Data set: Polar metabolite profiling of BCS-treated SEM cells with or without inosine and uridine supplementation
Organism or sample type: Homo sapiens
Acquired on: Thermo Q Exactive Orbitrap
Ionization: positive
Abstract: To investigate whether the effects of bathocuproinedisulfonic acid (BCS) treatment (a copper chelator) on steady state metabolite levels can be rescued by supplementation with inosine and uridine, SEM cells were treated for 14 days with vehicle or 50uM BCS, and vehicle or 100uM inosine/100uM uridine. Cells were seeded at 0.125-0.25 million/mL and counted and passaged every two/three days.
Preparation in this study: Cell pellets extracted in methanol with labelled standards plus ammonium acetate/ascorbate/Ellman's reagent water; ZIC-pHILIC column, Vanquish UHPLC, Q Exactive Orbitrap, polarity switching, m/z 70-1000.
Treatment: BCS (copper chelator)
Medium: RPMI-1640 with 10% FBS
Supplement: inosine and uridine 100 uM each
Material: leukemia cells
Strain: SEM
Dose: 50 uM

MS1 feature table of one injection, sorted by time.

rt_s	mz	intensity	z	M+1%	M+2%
381	129.104	1.5e5	-	-	-
381	125.090	1.2e5	-	-	-
381	90.018	1.2e5	-	-	-
381	237.169	1.1e5	-	-	-
381	160.060	1.0e5	-	-	-
382	156.074	5.6e5	-	-	-
382	119.049	5.3e5	-	-	-
382	301.031	3.3e5	-	-	-
382	171.075	3.3e5	-	-	-
382	450.169	2.4e5	-	-	-
382	251.185	2.3e5	-	-	-
382	263.187	1.8e5	-	-	-
382	118.065	1.8e5	-	-	-
382	271.061	1.7e5	-	-	-
382	813.618	1.7e5	-	-	-
382	149.060	1.3e5	-	-	-
382	614.482	1.3e5	-	-	-
382	462.162	1.3e5	-	-	-
383	389.118	7.0e5	-	-	-
383	137.079	3.4e5	-	-	-
383	263.057	2.3e5	-	-	-
383	312.114	1.9e5	-	-	-
383	281.139	1.7e5	-	-	-
383	156.065	1.6e5	-	-	-
383	390.138	1.5e5	-	-	-
383	280.074	1.5e5	-	-	-
383	366.053	1.5e5	-	-	-
383	339.139	1.3e5	-	-	-
383	128.107	1.1e5	-	-	-
383	461.206	9.4e4	-	-	-
383	256.227	8.5e4	-	-	-
384	262.092	6.2e5	-	-	-
384	214.180	2.4e5	-	-	-
384	262.960	2.2e5	-	-	-
384	172.060	2.0e5	-	-	-
384	815.464	2.0e5	-	-	-
384	326.084	2.0e5	-	-	-
384	274.103	1.5e5	-	-	-
384	325.123	1.4e5	-	-	-
384	437.092	1.3e5	-	-	-
384	247.092	1.3e5	-	-	-
384	179.034	1.2e5	-	-	-
384	290.058	1.2e5	-	-	-
384	192.038	9.7e4	-	-	-
384	349.038	9.4e4	-	-	-
384	502.243	9.3e4	-	-	-
385	189.087	7.7e5	-	-	-
385	73.028	1.9e5	-	-	-
385	331.137	1.6e5	-	-	-
385	548.504	1.5e5	-	-	-
385	187.180	1.2e5	-	-	-
385	428.384	1.2e5	-	-	-
385	518.256	1.0e5	-	-	-
386	367.049	5.2e5	-	-	-
386	150.058	3.2e5	-	-	-
386	426.123	1.8e5	-	-	-
386	703.010	1.8e5	-	-	-
386	498.167	1.8e5	-	-	-
386	316.063	1.3e5	-	-	-
386	270.315	1.2e5	-	-	-
386	92.110	1.1e5	-	-	-
386	141.066	1.1e5	-	-	-
386	242.175	1.1e5	-	-	-
386	630.048	1.1e5	-	-	-
386	433.330	9.3e4	-	-	-
387	327.103	8.0e5	1	25	-
387	234.097	7.1e5	-	-	-
387	144.102	2.3e5	-	-	-
387	194.102	2.1e5	-	-	-
387	187.126	1.6e5	-	-	-
387	389.031	1.5e5	-	-	-
387	353.324	1.5e5	-	-	-
387	681.481	1.1e5	-	-	-
389	280.162	1.3e5	-	-	-
389	181.049	1.3e5	-	-	-
389	488.139	1.0e5	-	-	-
389	570.457	9.7e4	-	-	-
389	772.582	9.3e4	-	-	-
390	329.047	6.0e5	-	-	-
390	114.091	2.0e5	-	-	-
390	157.049	1.1e5	-	-	-
390	744.552	1.1e5	-	-	-
390	294.115	1.1e5	-	-	-
390	176.092	1.0e5	-	-	-
391	246.001	4.8e5	-	-	-
391	420.319	1.2e5	-	-	-
391	175.148	1.2e5	-	-	-
391	204.123	1.0e5	-	-	-
391	422.129	9.4e4	-	-	-
392	173.092	7.3e5	-	-	-
392	249.108	6.2e5	-	-	-
392	385.128	3.4e5	-	-	-
392	247.128	2.5e5	-	-	-
392	71.939	1.5e5	-	-	-
392	150.076	1.5e5	-	-	-
392	156.102	1.4e5	-	-	-
392	139.039	1.1e5	-	-	-
392	368.315	1.0e5	-	-	-
392	318.079	9.7e4	-	-	-
392	815.633	9.5e4	-	-	-
393	213.123	2.2e5	-	-	-
393	244.129	2.1e5	-	-	-
393	395.995	9.6e4	-	-	-
394	116.104	1.9e5	-	-	-
394	151.096	1.7e5	-	-	-
394	215.054	1.4e5	-	-	-
394	445.382	1.4e5	-	-	-
394	81.045	1.2e5	-	-	-
394	179.064	9.4e4	-	-	-
394	502.243	9.2e4	-	-	-
396	354.336	3.5e5	-	-	-
396	124.039	1.2e5	-	-	-
396	164.067	1.0e5	-	-	-
396	247.088	9.0e4	-	-	-
396	291.252	8.8e4	-	-	-
396	130.061	7.7e4	-	-	-
397	137.046	1.5e5	-	-	-
397	810.131	1.5e5	-	-	-
397	388.253	8.7e4	-	-	-
397	258.060	8.7e4	-	-	-
398	277.089	2.2e5	-	-	-
398	385.073	1.1e5	-	-	-
398	384.295	9.8e4	-	-	-
398	665.464	8.3e4	-	-	-
398	153.091	7.7e4	-	-	-
399	257.026	8.0e5	-	-	-
399	112.076	1.1e5	-	-	-
399	256.092	1.0e5	-	-	-
399	286.248	9.8e4	-	-	-
400	227.102	2.1e5	-	-	-
400	200.164	1.6e5	-	-	-
400	123.040	1.6e5	-	-	-
400	158.096	1.4e5	-	-	-
400	245.113	1.3e5	-	-	-
400	252.071	1.3e5	-	-	-
400	337.329	7.8e4	-	-	-
401	116.067	1.8e5	-	-	-
401	236.014	1.2e5	-	-	-
403	279.118	1.6e5	-	-	-
403	146.165	1.4e5	-	-	-
403	345.080	9.9e4	-	-	-
404	130.086	1.4e5	-	-	-
404	230.066	1.3e5	-	-	-
404	158.081	1.2e5	-	-	-
404	379.086	1.0e5	-	-	-
404	216.196	9.8e4	-	-	-
404	256.227	8.7e4	-	-	-
404	237.169	8.6e4	-	-	-
405	344.090	3.6e5	-	-	-
405	149.026	2.3e5	-	-	-
405	154.044	1.9e5	-	-	-
405	140.071	1.6e5	-	-	-
406	327.007	2.2e5	-	-	-
406	311.107	1.5e5	-	-	-
406	251.076	9.1e4	-	-	-
407	235.092	6.5e5	-	-	-
407	186.076	3.9e5	-	-	-
407	203.103	3.8e5	-	-	-
407	148.097	2.3e5	-	-	-
407	775.638	1.4e5	-	-	-
407	175.123	9.3e4	-	-	-
408	285.013	3.1e5	-	-	-
408	666.131	2.1e5	-	-	-
408	362.120	1.7e5	-	-	-
408	350.326	1.2e5	-	-	-
408	213.160	1.2e5	-	-	-
408	322.294	9.9e4	-	-	-
408	199.144	9.3e4	-	-	-
408	158.117	9.1e4	-	-	-
408	370.331	9.0e4	-	-	-
410	372.140	1.3e5	-	-	-
410	291.021	9.1e4	-	-	-
411	366.115	5.1e5	-	-	-
411	413.061	2.1e5	-	-	-
411	137.034	2.0e5	-	-	-
411	393.102	1.5e5	-	-	-
411	438.158	1.5e5	-	-	-
411	116.075	1.4e5	-	-	-
411	441.057	1.2e5	-	-	-
411	330.102	1.2e5	-	-	-
411	785.586	9.9e4	-	-	-
411	172.116	9.6e4	-	-	-
411	245.076	8.3e4	-	-	-
412	232.081	6.8e5	-	-	-
412	173.021	6.1e5	-	-	-
412	275.073	5.7e5	-	-	-
412	98.984	3.6e5	-	-	-
412	216.086	2.2e5	-	-	-
412	89.034	1.8e5	-	-	-
412	310.310	9.5e4	-	-	-
412	221.065	8.8e4	-	-	-
412	229.957	8.5e4	-	-	-
413	438.100	7.2e5	1	13	-
413	294.081	7.2e5	1	15	-
413	276.071	4.3e5	-	-	-
413	167.045	3.8e5	-	-	-
413	155.045	2.4e5	-	-	-
413	192.040	2.2e5	-	-	-
413	412.389	2.0e5	-	-	-
413	300.994	1.8e5	-	-	-
413	813.682	1.8e5	1	46	-
413	794.603	1.8e5	-	-	-
413	748.616	1.6e5	-	-	-
413	836.613	1.4e5	-	-	-
413	838.627	1.3e5	-	-	-
413	775.601	1.2e5	-	-	-
413	362.107	1.2e5	-	-	-
413	665.464	9.7e4	-	-	-
413	246.061	9.6e4	-	-	-
413	155.034	8.7e4	-	-	-
414	217.070	2.2e5	-	-	-
414	215.055	1.6e5	-	-	-
414	209.003	1.6e5	-	-	-
414	236.150	1.4e5	-	-	-
414	171.040	1.4e5	-	-	-
414	333.061	1.3e5	-	-	-
414	200.055	1.2e5	-	-	-
414	147.080	1.2e5	-	-	-
414	344.994	1.1e5	-	-	-
414	183.029	1.0e5	-	-	-
414	160.060	1.0e5	-	-	-
414	238.091	9.1e4	-	-	-
414	506.256	9.0e4	-	-	-
415	298.093	6.2e5	-	-	-
415	173.056	4.7e5	-	-	-
415	305.001	3.1e5	-	-	-
415	454.118	2.6e5	-	-	-
415	192.059	1.8e5	-	-	-
415	297.097	1.7e5	-	-	-
415	319.022	1.6e5	-	-	-
415	84.508	1.2e5	-	-	-
415	298.112	9.6e4	-	-	-
415	87.623	8.8e4	-	-	-
415	809.586	8.6e4	-	-	-
417	326.088	6.1e5	-	-	-
417	303.049	5.5e5	-	-	-
417	196.073	2.7e5	-	-	-
417	472.110	2.4e5	-	-	-
417	284.097	2.2e5	-	-	-
417	206.066	2.0e5	-	-	-
417	138.076	1.5e5	-	-	-
417	330.047	1.4e5	-	-	-
417	138.055	1.3e5	-	-	-
417	322.008	1.3e5	-	-	-
417	207.061	1.3e5	-	-	-
417	185.044	1.0e5	-	-	-
418	174.076	1.8e5	-	-	-
418	325.092	1.7e5	-	-	-
418	500.105	1.5e5	-	-	-
418	302.052	1.5e5	-	-	-
418	213.039	1.3e5	-	-	-
418	213.160	9.7e4	-	-	-
418	325.031	9.1e4	-	-	-
419	249.060	6.5e5	-	-	-
419	214.071	1.7e5	-	-	-
419	322.106	1.5e5	-	-	-
419	399.087	1.4e5	-	-	-
419	400.125	1.3e5	-	-	-
419	205.097	9.9e4	-	-	-
419	772.582	9.0e4	-	-	-
419	81.045	8.8e4	-	-	-
420	231.050	5.3e5	-	-	-
420	293.097	5.1e5	-	-	-
420	271.042	4.5e5	-	-	-
420	282.118	4.2e5	-	-	-
420	359.038	2.3e5	-	-	-
420	264.107	2.1e5	-	-	-
420	704.577	1.8e5	-	-	-
420	270.117	1.4e5	-	-	-
420	154.050	1.2e5	-	-	-
420	797.622	1.2e5	-	-	-
420	315.174	1.1e5	-	-	-
420	187.071	1.0e5	-	-	-
420	242.065	9.7e4	-	-	-
421	331.043	5.3e5	-	-	-
421	248.076	2.8e5	-	-	-
421	401.214	1.8e5	-	-	-
421	347.017	1.3e5	-	-	-
421	266.104	1.1e5	-	-	-
421	329.086	9.6e4	-	-	-
422	116.074	1.1e5	-	-	-
423	251.095	1.9e5	-	-	-
423	201.039	1.5e5	-	-	-
423	192.121	1.1e5	-	-	-
423	498.108	9.5e4	-	-	-
423	381.150	9.2e4	-	-	-
423	138.079	9.1e4	-	-	-
423	269.210	7.2e4	-	-	-
425	354.083	4.0e5	-	-	-
425	563.110	2.1e5	-	-	-
425	395.994	8.2e4	-	-	-
425	370.331	7.1e4	-	-	-
426	236.014	1.1e5	-	-	-
427	192.060	1.4e5	-	-	-
427	314.146	1.4e5	-	-	-
427	195.061	1.4e5	-	-	-
427	305.026	1.2e5	-	-	-
427	116.075	1.2e5	-	-	-
427	179.064	9.6e4	-	-	-
427	344.227	9.6e4	-	-	-
427	368.315	9.4e4	-	-	-
428	202.035	7.9e5	-	-	-
428	252.144	7.1e5	-	-	-
428	166.071	5.1e5	-	-	-
428	357.081	2.5e5	-	-	-
428	392.118	1.3e5	-	-	-
428	291.081	1.2e5	-	-	-
428	416.000	1.1e5	-	-	-
428	282.081	1.1e5	-	-	-
428	251.046	8.9e4	-	-	-
429	192.043	1.6e5	-	-	-
429	335.058	1.2e5	-	-	-
429	263.087	1.2e5	-	-	-
429	286.061	1.1e5	-	-	-
429	164.067	1.0e5	-	-	-
429	150.112	1.0e5	-	-	-
429	154.086	9.1e4	-	-	-
430	303.068	2.2e5	-	-	-
430	290.268	9.8e4	-	-	-
430	537.191	9.2e4	-	-	-
430	163.112	8.1e4	-	-	-
432	750.404	8.0e4	-	-	-
433	397.073	4.2e5	1	23	-
433	146.081	2.4e5	-	-	-
433	247.093	1.7e5	-	-	-
433	294.115	1.2e5	-	-	-
433	221.065	9.7e4	-	-	-
433	160.097	9.6e4	-	-	-
433	506.257	9.5e4	-	-	-
433	161.165	7.1e4	-	-	-
434	257.076	6.7e5	-	-	-
434	205.118	2.0e5	-	-	-
434	191.102	1.8e5	-	-	-
434	403.084	1.7e5	-	-	-
434	346.124	1.4e5	-	-	-
434	319.076	1.1e5	-	-	-
434	304.065	9.9e4	-	-	-
435	180.087	3.0e5	-	-	-
435	230.006	2.0e5	-	-	-
435	176.055	1.1e5	-	-	-
435	248.016	1.1e5	-	-	-
435	290.056	9.8e4	-	-	-
435	327.031	8.9e4	-	-	-
435	200.016	8.6e4	-	-	-
435	814.686	8.0e4	-	-	-
436	231.097	4.0e5	-	-	-
436	193.159	1.8e5	-	-	-
436	345.042	1.7e5	-	-	-
436	380.118	1.5e5	-	-	-
436	256.042	1.3e5	-	-	-
436	167.081	9.3e4	-	-	-
436	277.053	8.6e4	-	-	-
437	341.028	1.1e5	-	-	-
437	358.125	9.6e4	-	-	-
437	219.134	9.1e4	-	-	-
439	202.071	6.9e5	-	-	-
439	146.980	5.0e5	-	-	-
439	329.004	2.4e5	-	-	-
439	375.198	2.2e5	-	-	-
439	387.089	1.9e5	-	-	-
439	187.108	1.3e5	-	-	-
439	302.243	9.3e4	-	-	-
440	273.057	3.3e5	-	-	-
440	343.043	1.7e5	-	-	-
440	277.102	1.5e5	-	-	-
440	332.146	1.5e5	-	-	-
440	233.026	1.2e5	-	-	-
440	502.243	1.1e5	-	-	-
440	196.060	8.1e4	-	-	-
441	314.084	1.8e5	-	-	-
441	313.033	1.1e5	-	-	-
441	142.086	9.9e4	-	-	-
441	433.330	8.8e4	-	-	-
442	201.087	1.9e5	-	-	-
442	277.199	1.2e5	-	-	-
442	172.116	1.1e5	-	-	-
443	124.999	7.0e5	-	-	-
443	86.096	2.8e5	-	-	-
443	71.073	1.5e5	-	-	-
443	142.123	1.4e5	-	-	-
443	258.136	1.4e5	-	-	-
443	144.138	1.3e5	-	-	-
443	283.175	1.1e5	-	-	-
443	169.086	8.2e4	-	-	-
444	444.379	4.8e5	-	-	-
444	136.112	3.2e5	-	-	-
444	188.176	2.0e5	-	-	-
444	152.047	1.7e5	-	-	-
444	180.175	1.1e5	-	-	-
446	132.060	7.1e5	-	-	-
446	229.199	3.8e5	-	-	-
446	194.117	2.5e5	-	-	-
446	400.144	1.0e5	-	-	-
446	216.050	9.4e4	-	-	-
447	296.131	8.0e5	-	-	-
447	90.091	3.2e5	-	-	-
447	178.159	2.0e5	-	-	-
447	168.065	9.9e4	-	-	-
447	136.039	8.5e4	-	-	-
448	234.076	2.8e5	-	-	-
